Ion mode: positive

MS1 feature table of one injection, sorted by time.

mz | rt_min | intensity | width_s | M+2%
128.954 | 12.77 | 1.9e1 | 9 | -
451.362 | 12.77 | 1.1e1 | 4 | -
124.957 | 12.77 | 6.1e0 | 4 | -
161.969 | 12.77 | 4.1e0 | 3 | -
513.431 | 12.77 | 4.1e0 | 5 | -
224.981 | 12.78 | 6.1e0 | 7 | -
100.970 | 12.78 | 4.2e0 | 3 | -
167.990 | 12.78 | 4.1e0 | 5 | -
430.293 | 12.78 | 4.1e0 | 5 | -
112.084 | 12.78 | 3.0e0 | 2 | -
263.241 | 12.78 | 2.0e0 | 5 | -
306.892 | 12.79 | 7.2e0 | 4 | -
155.976 | 12.79 | 4.1e0 | 4 | -
140.961 | 12.79 | 1.9e1 | 4 | -
130.015 | 12.79 | 3.2e0 | 6 | -
160.983 | 12.79 | 3.0e0 | 4 | -
223.987 | 12.80 | 2.2e1 | 8 | -
112.966 | 12.80 | 1.3e1 | 9 | -
429.316 | 12.81 | 2.4e1 | 10 | -
125.968 | 12.81 | 1.2e1 | 6 | -
509.291 | 12.81 | 1.0e1 | 5 | -
243.892 | 12.82 | 2.5e1 | 7 | -
149.952 | 12.82 | 5.1e0 | 4 | -
155.976 | 12.82 | 4.1e0 | 4 | -
112.732 | 12.82 | 3.0e0 | 2 | -
130.965 | 12.83 | 1.1e1 | 6 | -
127.973 | 12.83 | 5.1e0 | 8 | -
238.915 | 12.84 | 2.0e0 | 4 | -
182.970 | 12.84 | 3.2e1 | 5 | -
115.965 | 12.85 | 3.0e1 | 16 | -
241.889 | 12.85 | 2.4e1 | 4 | -
100.013 | 12.85 | 1.9e1 | 7 | -
108.961 | 12.86 | 4.1e0 | 5 | -
275.891 | 12.86 | 3.0e0 | 6 | -
154.965 | 12.87 | 2.2e1 | 11 | -
101.509 | 12.87 | 8.1e0 | 3 | -
100.965 | 12.88 | 7.0e0 | 6 | -
102.506 | 12.88 | 4.1e0 | 4 | -
149.996 | 12.88 | 4.1e0 | 2 | -
112.419 | 12.88 | 4.1e0 | 4 | -
459.295 | 12.88 | 2.0e0 | 4 | -
241.883 | 12.89 | 3.1e1 | 5 | -
108.024 | 12.89 | 4.1e0 | 3 | -
128.956 | 12.90 | 1.6e1 | 3 | -
114.016 | 12.90 | 6.1e0 | 4 | -
109.026 | 12.90 | 3.0e0 | 3 | -
112.516 | 12.90 | 2.4e1 | 5 | -
424.348 | 12.90 | 1.2e1 | 4 | -
101.965 | 12.90 | 4.1e0 | 5 | -
239.900 | 12.91 | 7.1e0 | 4 | -
114.980 | 12.91 | 2.0e0 | 3 | -
690.624 | 12.91 | 2.0e0 | 4 | -
113.015 | 12.92 | 2.9e1 | 22 | -
125.963 | 12.92 | 7.9e0 | 4 | -
223.989 | 12.93 | 3.2e1 | 4 | -
154.999 | 12.93 | 1.1e1 | 4 | -
249.910 | 12.93 | 4.1e0 | 4 | -
243.887 | 12.94 | 2.6e1 | 9 | -
337.277 | 12.94 | 2.0e1 | 6 | -
115.074 | 12.94 | 3.0e0 | 4 | -
149.024 | 12.95 | 1.0e1 | 7 | -
390.812 | 12.95 | 3.0e0 | 4 | -
149.958 | 12.95 | 5.1e0 | 3 | -
341.160 | 12.95 | 3.0e0 | 4 | -
929.427 | 12.95 | 2.0e0 | 5 | -
138.980 | 12.96 | 1.4e1 | 3 | -
407.343 | 12.96 | 6.1e0 | 6 | -
251.178 | 12.96 | 3.0e0 | 5 | -
112.516 | 12.97 | 3.3e1 | 13 | -
284.915 | 12.97 | 1.2e1 | 5 | -
188.978 | 12.97 | 5.1e0 | 6 | -
140.958 | 12.98 | 1.4e1 | 6 | -
250.864 | 12.98 | 5.0e0 | 3 | -
241.889 | 12.99 | 2.9e1 | 5 | -
178.990 | 12.99 | 1.2e1 | 4 | -
272.896 | 12.99 | 6.1e0 | 4 | -
140.952 | 13.00 | 1.7e1 | 7 | -
178.994 | 13.00 | 8.1e0 | 5 | -
163.985 | 13.00 | 7.1e0 | 3 | -
149.954 | 13.00 | 5.1e0 | 3 | -
101.104 | 13.00 | 3.0e0 | 3 | -
195.998 | 13.01 | 7.1e0 | 5 | -
468.368 | 13.01 | 5.1e0 | 4 | -
103.959 | 13.01 | 4.1e0 | 3 | -
142.998 | 13.01 | 1.4e1 | 4 | -
224.979 | 13.01 | 7.1e0 | 4 | -
279.175 | 13.01 | 2.0e0 | 3 | -
108.965 | 13.02 | 4.1e0 | 5 | -
594.608 | 13.02 | 3.5e0 | 5 | -
158.013 | 13.03 | 8.1e0 | 7 | -
109.519 | 13.04 | 6.1e0 | 3 | -
341.344 | 13.04 | 3.3e0 | 6 | -
465.224 | 13.05 | 6.7e0 | 5 | -
145.958 | 13.06 | 2.2e1 | 5 | -
155.970 | 13.06 | 4.1e0 | 4 | -
113.117 | 13.06 | 2.0e0 | 4 | -
430.332 | 13.06 | 5.1e0 | 5 | -
438.393 | 13.06 | 5.1e0 | 4 | -
293.896 | 13.06 | 4.1e0 | 3 | -
466.212 | 13.06 | 4.1e0 | 8 | -
391.276 | 13.06 | 3.0e0 | 4 | -
141.985 | 13.07 | 2.9e1 | 4 | -
182.964 | 13.08 | 3.1e1 | 4 | -
105.958 | 13.08 | 3.0e0 | 3 | -
142.991 | 13.09 | 2.0e1 | 4 | -
337.279 | 13.09 | 1.7e1 | 6 | -
575.413 | 13.09 | 6.1e0 | 4 | -
146.981 | 13.09 | 6.1e0 | 5 | -
414.830 | 13.09 | 3.0e0 | 4 | -
576.408 | 13.09 | 2.0e0 | 5 | -
102.129 | 13.10 | 8.1e0 | 6 | -
152.988 | 13.10 | 3.0e0 | 4 | -
126.970 | 13.11 | 6.1e0 | 4 | -
112.579 | 13.11 | 4.1e0 | 6 | -
156.993 | 13.12 | 1.5e1 | 7 | -
130.970 | 13.12 | 1.0e1 | 3 | -
110.968 | 13.12 | 6.2e0 | 4 | -
116.965 | 13.12 | 3.0e0 | 3 | -
101.508 | 13.13 | 1.0e1 | 5 | -
224.995 | 13.13 | 3.9e0 | 4 | -
102.034 | 13.13 | 3.0e0 | 3 | -
250.866 | 13.13 | 2.0e0 | 5 | -
141.961 | 13.14 | 3.3e1 | 5 | -
111.635 | 13.14 | 4.1e0 | 4 | -
284.911 | 13.15 | 1.4e1 | 6 | -
376.827 | 13.15 | 4.1e0 | 4 | -
243.884 | 13.16 | 2.8e1 | 9 | -
532.379 | 13.16 | 6.1e0 | 5 | -
111.597 | 13.16 | 3.0e0 | 6 | -
140.995 | 13.17 | 3.8e1 | 12 | -
144.984 | 13.17 | 8.3e0 | 3 | -
244.894 | 13.17 | 7.1e0 | 4 | -
101.010 | 13.17 | 1.0e1 | 8 | -
112.078 | 13.17 | 4.1e0 | 3 | -
115.967 | 13.18 | 3.1e1 | 50 | -
223.988 | 13.18 | 2.7e1 | 11 | -
130.006 | 13.18 | 4.1e0 | 4 | -
174.964 | 13.18 | 4.1e0 | 4 | -
304.910 | 13.18 | 4.1e0 | 4 | -
138.981 | 13.19 | 7.6e0 | 6 | -
102.508 | 13.19 | 6.1e0 | 3 | -
139.468 | 13.20 | 3.0e0 | 3 | -
138.975 | 13.21 | 1.2e1 | 7 | -
130.975 | 13.22 | 7.1e0 | 5 | -
137.969 | 13.23 | 1.3e1 | 4 | -
108.020 | 13.24 | 4.1e0 | 2 | -
100.431 | 13.24 | 3.0e0 | 6 | -
111.465 | 13.24 | 3.0e0 | 4 | -
223.991 | 13.25 | 2.5e1 | 6 | -
128.955 | 13.26 | 1.1e1 | 14 | -
140.463 | 13.26 | 3.0e0 | 4 | -
284.911 | 13.27 | 1.6e1 | 5 | -
102.509 | 13.27 | 5.8e0 | 6 | -
154.970 | 13.28 | 2.2e1 | 5 | -
101.070 | 13.28 | 2.3e1 | 6 | -
312.259 | 13.29 | 1.5e1 | 4 | -
541.185 | 13.29 | 6.1e0 | 3 | -
539.195 | 13.31 | 2.0e1 | 7 | -
182.963 | 13.32 | 3.4e1 | 4 | -
154.977 | 13.34 | 2.5e1 | 5 | -
112.955 | 13.34 | 8.1e0 | 4 | -
102.126 | 13.34 | 6.1e0 | 6 | -
505.246 | 13.34 | 1.5e1 | 6 | -
157.997 | 13.35 | 7.1e0 | 7 | -
137.964 | 13.37 | 1.4e1 | 4 | -
290.606 | 13.37 | 1.3e1 | 4 | -
531.381 | 13.37 | 9.1e0 | 3 | -
539.190 | 13.38 | 1.7e1 | 2 | -
112.101 | 13.38 | 3.0e0 | 5 | -
241.888 | 13.39 | 3.5e1 | 8 | -
108.027 | 13.39 | 4.1e0 | 4 | -
110.521 | 13.39 | 7.1e0 | 8 | -
145.958 | 13.40 | 1.9e1 | 6 | -
113.518 | 13.40 | 1.0e1 | 11 | -
160.975 | 13.40 | 4.1e0 | 5 | -
182.965 | 13.41 | 4.1e1 | 3 | -
114.017 | 13.42 | 8.8e0 | 3 | -
153.955 | 13.42 | 8.6e0 | 4 | -
113.964 | 13.43 | 3.0e1 | 8 | -
140.958 | 13.43 | 1.6e1 | 3 | -
541.186 | 13.44 | 8.1e0 | 6 | -
108.964 | 13.44 | 4.1e0 | 4 | -
112.519 | 13.45 | 3.7e1 | 5 | -
125.967 | 13.45 | 1.2e1 | 5 | -
138.968 | 13.45 | 8.7e0 | 5 | -
145.960 | 13.46 | 2.6e1 | 6 | -
100.013 | 13.46 | 1.8e1 | 11 | -
117.962 | 13.46 | 1.7e1 | 5 | -
539.187 | 13.46 | 1.3e1 | 5 | -
183.957 | 13.46 | 8.1e0 | 3 | -
171.148 | 13.46 | 4.1e0 | 5 | -
313.900 | 13.47 | 8.1e0 | 5 | -
156.991 | 13.48 | 1.2e1 | 5 | -
443.329 | 13.48 | 8.8e0 | 3 | -
101.509 | 13.49 | 1.5e1 | 15 | -
147.955 | 13.49 | 4.1e0 | 4 | -
112.951 | 13.50 | 5.1e0 | 4 | -
160.980 | 13.50 | 4.1e0 | 4 | -
110.019 | 13.50 | 3.4e1 | 51 | -
126.973 | 13.51 | 4.1e0 | 4 | -
163.999 | 13.51 | 4.1e0 | 3 | -
306.892 | 13.52 | 4.1e0 | 2 | -
145.954 | 13.53 | 2.2e1 | 5 | -
273.174 | 13.53 | 6.1e0 | 4 | -
130.975 | 13.53 | 4.1e0 | 4 | -
178.991 | 13.54 | 1.0e1 | 8 | -
242.882 | 13.54 | 9.1e0 | 6 | -
282.904 | 13.55 | 1.0e1 | 5 | -
158.966 | 13.56 | 3.5e1 | 18 | -
312.266 | 13.57 | 2.0e1 | 6 | -
182.191 | 13.57 | 4.1e0 | 5 | -
466.300 | 13.59 | 4.1e0 | 5 | -
241.885 | 13.60 | 2.8e1 | 8 | -
183.964 | 13.60 | 1.0e1 | 6 | -
110.517 | 13.60 | 4.1e0 | 6 | -
128.962 | 13.61 | 8.1e0 | 7 | -
391.299 | 13.61 | 4.1e0 | 3 | -
117.962 | 13.61 | 2.0e1 | 8 | -
158.000 | 13.61 | 6.1e0 | 4 | -
108.022 | 13.62 | 5.1e0 | 8 | -
142.991 | 13.63 | 2.0e1 | 5 | -
102.134 | 13.63 | 6.6e0 | 3 | -
156.996 | 13.64 | 1.4e1 | 4 | -
256.920 | 13.64 | 1.0e1 | 7 | -
246.887 | 13.64 | 4.9e0 | 3 | -
182.186 | 13.66 | 4.1e0 | 5 | -
112.517 | 13.67 | 3.0e1 | 12 | -
110.521 | 13.67 | 5.3e0 | 7 | -
158.963 | 13.67 | 2.2e1 | 5 | -
834.617 | 13.67 | 8.1e0 | 3 | -
795.530 | 13.67 | 6.1e0 | 3 | -
215.899 | 13.67 | 5.1e0 | 5 | -
124.955 | 13.68 | 6.5e0 | 6 | -
165.989 | 13.69 | 2.1e1 | 9 | -
159.971 | 13.69 | 8.1e0 | 7 | -
245.884 | 13.71 | 2.1e1 | 5 | -
746.566 | 13.71 | 8.1e0 | 4 | -
126.968 | 13.71 | 4.1e0 | 4 | -
243.888 | 13.72 | 3.8e1 | 3 | -
100.014 | 13.72 | 1.9e1 | 17 | -
137.962 | 13.73 | 1.3e1 | 5 | -
101.505 | 13.74 | 1.2e1 | 4 | -
149.985 | 13.74 | 3.0e0 | 4 | -
539.191 | 13.75 | 1.4e1 | 4 | -
215.886 | 13.76 | 4.1e0 | 4 | -
634.621 | 13.76 | 4.1e0 | 8 | -
790.589 | 13.77 | 1.5e1 | 7 | -
747.568 | 13.77 | 6.1e0 | 4 | -
482.401 | 13.77 | 6.1e0 | 5 | -
100.963 | 13.78 | 1.0e1 | 6 | -
293.882 | 13.78 | 4.6e0 | 4 | -
112.516 | 13.79 | 3.0e1 | 3 | -
715.183 | 13.79 | 9.1e0 | 2 | -
101.006 | 13.79 | 8.1e0 | 4 | -
746.577 | 13.80 | 1.2e1 | 8 | -
153.964 | 13.80 | 8.1e0 | 5 | -
284.916 | 13.81 | 2.4e1 | 8 | -
125.970 | 13.82 | 1.3e1 | 7 | -
385.292 | 13.82 | 5.1e0 | 5 | -
158.962 | 13.83 | 2.1e1 | 8 | -
145.955 | 13.83 | 2.8e1 | 4 | -
751.516 | 13.83 | 6.3e0 | 3 | -
101.073 | 13.84 | 1.7e1 | 14 | -
160.984 | 13.84 | 3.0e0 | 4 | -
186.979 | 13.85 | 3.1e1 | 6 | -
795.534 | 13.85 | 1.4e1 | 4 | -
138.980 | 13.86 | 1.2e1 | 4 | -
108.963 | 13.86 | 4.1e0 | 4 | -
144.983 | 13.88 | 1.7e1 | 13 | -
245.882 | 13.90 | 2.2e1 | 7 | -
178.994 | 13.90 | 8.7e0 | 4 | -
140.995 | 13.91 | 4.1e1 | 4 | -
256.923 | 13.92 | 1.3e1 | 4 | -
746.563 | 13.92 | 1.1e1 | 8 | -
702.544 | 13.93 | 1.1e1 | 4 | -
158.969 | 13.94 | 2.5e1 | 6 | -
110.018 | 13.95 | 3.1e1 | 19 | -
109.521 | 13.95 | 5.1e0 | 11 | -
195.988 | 13.96 | 8.1e0 | 6 | -
101.070 | 13.97 | 1.9e1 | 7 | -
186.983 | 13.98 | 3.7e1 | 9 | -
161.973 | 13.98 | 6.1e0 | 5 | -
553.432 | 13.99 | 6.6e0 | 6 | -
112.518 | 13.99 | 3.6e1 | 11 | -
113.968 | 13.99 | 1.9e1 | 6 | -
286.912 | 13.99 | 1.6e1 | 8 | -
137.966 | 13.99 | 1.1e1 | 9 | -
338.347 | 13.99 | 8.1e0 | 5 | -
101.074 | 14.00 | 2.3e1 | 4 | -
377.325 | 14.00 | 6.1e0 | 6 | -
102.091 | 14.00 | 4.1e0 | 4 | -
185.987 | 14.01 | 1.3e1 | 3 | -
240.888 | 14.01 | 5.1e0 | 7 | -
126.976 | 14.03 | 4.1e0 | 4 | -
453.404 | 14.03 | 4.1e0 | 4 | -
100.013 | 14.04 | 2.4e1 | 22 | -
795.535 | 14.04 | 1.2e1 | 3 | -
128.960 | 14.04 | 1.0e1 | 6 | -
790.572 | 14.05 | 1.0e1 | 4 | -
101.965 | 14.05 | 8.1e0 | 2 | -
142.989 | 14.05 | 2.2e1 | 5 | -
125.969 | 14.05 | 1.4e1 | 4 | -
570.454 | 14.05 | 1.3e1 | 4 | -
311.272 | 14.06 | 1.9e1 | 4 | -
399.315 | 14.07 | 8.7e0 | 4 | -
154.969 | 14.08 | 2.5e1 | 4 | -
140.958 | 14.08 | 1.1e1 | 3 | -
575.411 | 14.08 | 1.0e1 | 2 | -
223.991 | 14.09 | 3.9e1 | 28 | -
101.071 | 14.09 | 1.8e1 | 5 | -
110.523 | 14.09 | 6.1e0 | 4 | -
138.978 | 14.10 | 1.3e1 | 4 | -
715.179 | 14.10 | 1.3e1 | 7 | -
101.014 | 14.10 | 1.1e1 | 6 | -
114.020 | 14.10 | 1.0e1 | 7 | -
112.518 | 14.10 | 3.4e1 | 21 | -
541.187 | 14.10 | 1.6e1 | 4 | -
153.961 | 14.10 | 7.1e0 | 4 | -
165.987 | 14.11 | 1.9e1 | 4 | -
144.983 | 14.11 | 1.5e1 | 3 | -
282.921 | 14.11 | 9.9e0 | 5 | -
149.019 | 14.11 | 6.4e0 | 4 | -
140.995 | 14.12 | 4.0e1 | 3 | -
487.353 | 14.12 | 1.2e1 | 5 | -
270.096 | 14.14 | 2.4e1 | 5 | -
179.000 | 14.15 | 8.3e0 | 4 | -
287.906 | 14.15 | 3.0e0 | 4 | -
539.193 | 14.16 | 2.9e1 | 11 | -
201.973 | 14.16 | 4.1e0 | 3 | -
927.243 | 14.17 | 1.0e1 | 3 | -
335.152 | 14.18 | 8.1e0 | 7 | -
707.467 | 14.18 | 8.1e0 | 6 | -
311.259 | 14.19 | 2.5e1 | 4 | -
117.962 | 14.19 | 9.1e0 | 4 | -
331.205 | 14.19 | 4.1e0 | 9 | -
284.912 | 14.20 | 2.9e1 | 8 | -
142.993 | 14.20 | 2.5e1 | 11 | -
271.096 | 14.20 | 1.0e1 | 5 | -
115.967 | 14.21 | 2.7e1 | 21 | -
505.249 | 14.21 | 2.2e1 | 5 | -
165.990 | 14.21 | 1.9e1 | 24 | -
335.152 | 14.21 | 8.1e0 | 7 | -
128.954 | 14.21 | 8.1e0 | 6 | -
526.419 | 14.22 | 1.2e1 | 4 | -
178.990 | 14.22 | 8.1e0 | 7 | -
183.957 | 14.22 | 6.2e0 | 4 | -
245.886 | 14.23 | 2.4e1 | 5 | -
101.073 | 14.23 | 2.1e1 | 14 | -
532.416 | 14.23 | 1.5e1 | 3 | -
540.207 | 14.23 | 9.1e0 | 4 | -
244.887 | 14.24 | 1.1e1 | 4 | -
102.128 | 14.24 | 1.0e1 | 4 | -
385.184 | 14.25 | 7.1e0 | 6 | -
113.966 | 14.26 | 2.3e1 | 7 | -
101.505 | 14.26 | 1.1e1 | 4 | -
160.981 | 14.26 | 7.1e0 | 6 | -
110.528 | 14.26 | 4.6e0 | 5 | -
313.269 | 14.27 | 1.5e1 | 4 | -
242.889 | 14.27 | 7.1e0 | 5 | -
633.422 | 14.27 | 2.5e1 | 6 | -
566.561 | 14.27 | 7.1e0 | 4 | -
540.187 | 14.28 | 1.2e1 | 4 | -
154.969 | 14.30 | 1.8e1 | 4 | -
158.966 | 14.31 | 2.2e1 | 12 | -
113.961 | 14.31 | 2.1e1 | 4 | -
124.957 | 14.31 | 6.1e0 | 6 | -
182.189 | 14.31 | 6.1e0 | 6 | -
541.196 | 14.32 | 1.5e1 | 10 | -
377.330 | 14.32 | 7.1e0 | 4 | -
102.508 | 14.32 | 6.1e0 | 4 | -
616.405 | 14.32 | 1.0e1 | 3 | -
506.253 | 14.32 | 8.1e0 | 7 | -
117.959 | 14.33 | 8.2e0 | 9 | -
241.884 | 14.34 | 2.6e1 | 12 | -
618.425 | 14.35 | 8.1e0 | 5 | -
111.961 | 14.35 | 6.1e0 | 7 | -
145.958 | 14.36 | 2.8e1 | 12 | -
443.342 | 14.36 | 1.8e1 | 10 | -
271.103 | 14.36 | 5.1e0 | 4 | -
286.916 | 14.37 | 1.6e1 | 7 | -
102.130 | 14.37 | 1.2e1 | 5 | -
494.472 | 14.37 | 8.5e0 | 3 | -
356.292 | 14.37 | 4.6e0 | 3 | -
100.012 | 14.38 | 2.0e1 | 11 | -
157.995 | 14.38 | 4.1e0 | 4 | -
422.384 | 14.38 | 1.3e1 | 6 | -
114.014 | 14.38 | 1.1e1 | 5 | -
101.510 | 14.39 | 1.8e1 | 6 | -
244.891 | 14.39 | 1.6e1 | 4 | -
101.010 | 14.39 | 1.2e1 | 10 | -
147.946 | 14.39 | 5.1e0 | 6 | -
662.648 | 14.39 | 3.8e0 | 5 | -
505.253 | 14.40 | 1.9e1 | 4 | -
541.199 | 14.40 | 1.4e1 | 4 | -
526.430 | 14.40 | 8.1e0 | 4 | -
539.191 | 14.41 | 2.4e1 | 4 | -
505.261 | 14.41 | 1.6e1 | 7 | -
110.524 | 14.41 | 7.1e0 | 3 | -
103.957 | 14.41 | 5.1e0 | 6 | -
313.278 | 14.42 | 3.1e1 | 20 | -
